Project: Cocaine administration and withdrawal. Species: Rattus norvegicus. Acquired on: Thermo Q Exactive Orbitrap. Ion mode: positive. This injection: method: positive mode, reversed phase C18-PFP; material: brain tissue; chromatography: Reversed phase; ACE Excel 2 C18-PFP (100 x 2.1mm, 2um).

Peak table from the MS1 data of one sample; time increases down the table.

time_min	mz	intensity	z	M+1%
2.56	349.3	5.4e4	-	-
2.56	558.8	5.4e4	-	-
2.56	249.2	5.3e4	-	-
2.56	436.1	3.9e4	-	-
2.56	586.0	3.6e4	-	-
2.56	486.3	3.0e4	-	-
2.56	281.2	2.8e4	-	-
2.56	509.1	2.7e4	-	-
2.56	568.2	2.7e4	-	-
2.56	639.6	2.5e4	-	-
2.56	552.1	2.4e4	-	-
2.56	473.5	2.4e4	-	-
2.56	772.2	2.4e4	1	62
2.57	442.2	1.0e5	-	-
2.57	593.6	8.6e4	1	58
2.57	439.9	6.5e4	-	-
2.57	443.1	6.3e4	-	-
2.57	334.4	6.3e4	-	-
2.57	450.1	5.7e4	-	-
2.57	439.0	5.3e4	-	-
2.57	443.8	4.6e4	-	-
2.57	741.9	4.5e4	1	31
2.57	541.8	4.2e4	1	45
2.57	381.2	4.2e4	-	-
2.57	389.1	4.0e4	-	-
2.57	229.1	3.7e4	-	-
2.57	555.4	3.5e4	-	-
2.57	844.4	3.3e4	-	-
2.57	438.0	3.3e4	-	-
2.57	272.2	3.0e4	-	-
2.57	644.7	2.7e4	-	-
2.57	671.9	2.7e4	-	-
2.57	366.5	2.6e4	-	-
2.57	529.8	2.5e4	-	-
2.57	606.5	2.4e4	-	-
2.57	532.7	2.4e4	-	-
2.57	633.7	2.3e4	-	-
2.57	607.3	2.2e4	-	-
2.58	335.1	9.8e4	-	-
2.58	357.2	8.6e4	-	-
2.58	451.1	6.5e4	-	-
2.58	190.2	6.3e4	-	-
2.58	587.0	5.8e4	-	-
2.58	418.2	4.9e4	1	45
2.58	608.3	3.8e4	-	-
2.58	544.2	3.6e4	-	-
2.58	221.2	3.5e4	-	-
2.58	564.7	3.2e4	-	-
2.58	650.0	3.1e4	-	-
2.58	388.0	2.7e4	-	-
2.58	230.1	2.7e4	-	-
2.58	258.1	2.3e4	-	-
2.58	575.0	9.5e4	1	42
2.58	598.0	6.2e4	-	-
2.58	374.0	4.8e4	-	-
2.58	406.2	4.0e4	-	-
2.58	176.2	3.6e4	-	-
2.58	355.0	3.0e4	-	-
2.58	728.5	2.9e4	-	-
2.58	581.1	2.5e4	-	-
2.58	580.1	2.4e4	-	-
2.58	784.8	2.3e4	-	-
2.58	404.2	2.2e4	-	-
2.59	589.8	7.8e4	-	-
2.59	646.2	5.0e4	-	-
2.59	600.7	4.5e4	-	-
2.59	643.3	4.5e4	1	66
2.59	387.1	4.3e4	-	-
2.59	908.4	4.3e4	1	23
2.59	601.9	3.8e4	-	-
2.59	774.1	3.7e4	-	-
2.59	572.4	3.2e4	-	-
2.59	588.7	3.2e4	-	-
2.59	603.1	2.4e4	-	-
2.59	316.9	2.4e4	-	-
2.59	703.8	2.1e4	-	-
2.60	607.0	1.1e5	1	33
2.60	577.0	1.1e5	-	-
2.60	592.1	1.0e5	-	-
2.60	390.1	7.8e4	-	-
2.60	605.4	7.4e4	-	-
2.60	591.0	7.0e4	-	-
2.60	706.7	6.4e4	1	55
2.60	110.2	5.6e4	-	-
2.60	653.0	4.9e4	-	-
2.60	245.1	4.8e4	-	-
2.60	614.8	4.6e4	-	-
2.60	653.8	4.3e4	-	-
2.60	216.2	4.2e4	-	-
2.60	413.2	4.0e4	-	-
2.60	609.0	4.0e4	-	-
2.60	774.7	3.9e4	1	42
2.60	638.1	3.7e4	-	-
2.60	615.8	3.2e4	-	-
2.60	618.1	3.0e4	1	48
2.60	790.2	2.7e4	-	-
2.60	610.1	2.6e4	-	-
2.60	596.9	2.6e4	-	-
2.60	423.2	2.6e4	-	-
2.60	455.9	2.6e4	-	-
2.60	274.0	2.5e4	-	-
2.60	702.5	2.5e4	-	-
2.60	624.9	2.4e4	-	-
2.60	295.2	2.3e4	-	-
2.60	531.6	8.3e4	-	-
2.60	217.1	7.6e4	-	-
2.60	400.8	7.0e4	-	-
2.60	474.6	5.0e4	-	-
2.60	622.8	4.2e4	-	-
2.60	302.1	4.2e4	-	-
2.60	291.3	3.9e4	-	-
2.60	712.9	3.9e4	-	-
2.60	657.9	3.2e4	-	-
2.60	431.1	3.1e4	-	-
2.60	714.2	3.0e4	-	-
2.60	318.2	2.9e4	-	-
2.60	790.8	2.9e4	1	78
2.60	569.3	2.8e4	-	-
2.60	624.1	2.7e4	-	-
2.60	573.3	2.6e4	-	-
2.60	422.2	2.3e4	-	-
2.60	740.6	2.2e4	-	-
2.60	244.2	2.2e4	-	-
2.60	848.4	2.2e4	-	-
2.60	603.9	2.1e4	-	-
2.61	393.2	8.5e4	1	19
2.61	315.9	6.2e4	-	-
2.61	612.0	5.6e4	-	-
2.61	785.2	4.6e4	-	-
2.61	583.7	4.5e4	-	-
2.61	854.2	3.4e4	1	54
2.61	908.8	3.2e4	-	-
2.61	501.9	2.4e4	-	-
2.62	320.6	2.6e4	-	-
2.62	219.2	2.6e4	-	-
2.62	427.4	2.5e4	-	-
2.62	744.5	2.3e4	-	-
2.63	453.9	7.7e4	-	-
2.63	158.2	4.8e4	-	-
2.63	755.4	4.6e4	1	44
2.63	763.1	3.0e4	-	-
2.63	160.2	2.8e4	-	-
2.63	453.7	6.4e4	-	-
2.63	333.1	4.0e4	-	-
2.63	577.8	3.5e4	-	-
2.63	911.2	3.3e4	1	33
2.63	551.3	2.7e4	-	-
2.64	312.3	6.3e4	1	35
2.64	311.3	6.2e4	-	-
2.64	830.1	2.8e4	-	-
2.64	550.9	2.3e4	-	-
2.64	711.9	2.3e4	-	-
2.65	930.0	3.2e4	-	-
2.65	595.4	2.8e4	-	-
2.66	596.1	7.1e4	-	-
2.66	327.2	4.9e4	1	35
2.66	349.3	4.6e4	-	-
2.66	210.0	3.5e4	-	-
2.66	794.1	2.6e4	-	-
2.66	690.7	2.3e4	-	-
2.67	627.6	4.6e4	1	25
2.67	209.1	4.3e4	-	-
2.67	518.4	2.6e4	-	-
2.68	375.1	8.3e4	1	29
2.68	671.1	4.4e4	-	-
2.68	503.0	3.3e4	-	-
2.68	503.8	2.8e4	-	-
2.68	690.1	2.1e4	-	-
2.69	199.0	4.4e4	-	-
2.69	224.1	3.6e4	-	-
2.69	320.1	2.5e4	-	-
2.69	651.0	9.4e4	-	-
2.69	403.2	4.6e4	-	-
2.69	392.3	4.4e4	-	-
2.69	248.1	3.2e4	-	-
2.69	547.5	2.7e4	-	-
2.69	404.2	2.5e4	-	-
2.69	495.8	2.2e4	-	-
2.69	566.0	2.1e4	-	-
2.70	587.9	8.9e4	-	-
2.70	194.2	4.7e4	-	-
2.70	542.0	2.8e4	-	-
2.70	771.0	2.7e4	-	-
2.70	669.7	2.3e4	-	-
2.70	659.5	2.2e4	-	-
2.70	446.1	2.1e4	-	-
2.71	771.5	4.2e4	-	-
2.71	674.2	3.1e4	-	-
2.71	447.4	3.0e4	-	-
2.71	672.8	2.8e4	-	-
2.71	692.3	2.4e4	-	-
2.71	212.2	5.6e4	-	-
2.71	267.3	5.4e4	-	-
2.71	700.1	4.8e4	1	55
2.71	529.2	3.6e4	-	-
2.71	273.1	2.7e4	-	-
2.71	645.6	2.2e4	-	-
2.72	593.6	5.9e4	-	-
2.72	611.4	4.7e4	1	39
2.72	232.2	4.6e4	-	-
